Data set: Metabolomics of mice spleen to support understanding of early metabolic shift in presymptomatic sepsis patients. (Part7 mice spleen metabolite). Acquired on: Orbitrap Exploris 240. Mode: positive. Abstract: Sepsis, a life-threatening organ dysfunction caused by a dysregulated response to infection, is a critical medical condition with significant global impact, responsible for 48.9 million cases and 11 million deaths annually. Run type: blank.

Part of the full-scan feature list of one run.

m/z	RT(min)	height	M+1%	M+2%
352.306	9.58	4.0e5	-	-
313.235	9.58	9.2e4	-	-
323.916	9.58	8.8e4	-	-
111.080	9.59	8.0e4	-	-
189.112	9.59	8.0e4	-	-
564.359	9.59	7.2e4	-	-
183.138	9.59	6.5e4	-	-
341.172	9.60	2.3e5	-	-
253.216	9.60	1.8e5	-	-
298.274	9.60	1.6e5	-	-
579.929	9.60	1.3e5	-	-
411.262	9.60	8.8e4	-	-
293.209	9.60	8.8e4	-	-
235.206	9.60	8.7e4	-	-
315.134	9.60	8.3e4	-	-
197.154	9.60	7.1e4	-	-
644.494	9.61	2.4e5	42	-
280.263	9.61	1.4e5	-	-
469.294	9.61	1.0e5	-	-
246.862	9.61	8.0e4	-	-
239.201	9.61	6.7e4	-	-
433.274	9.63	4.2e5	-	-
320.243	9.63	1.7e5	-	-
115.038	9.63	1.3e5	-	-
105.070	9.63	8.0e4	-	-
768.476	9.64	1.9e5	-	-
452.280	9.64	1.9e5	-	-
688.521	9.64	1.2e5	-	-
526.431	9.64	1.0e5	-	-
223.169	9.64	8.4e4	-	-
243.195	9.64	7.0e4	-	-
193.159	9.64	6.9e4	-	-
593.442	9.65	2.7e5	69	-
387.274	9.65	2.4e5	-	-
298.347	9.65	1.2e5	-	-
443.240	9.65	1.0e5	-	-
497.309	9.65	9.7e4	-	-
624.237	9.65	8.5e4	-	-
440.268	9.65	7.8e4	-	-
121.101	9.66	1.2e5	-	-
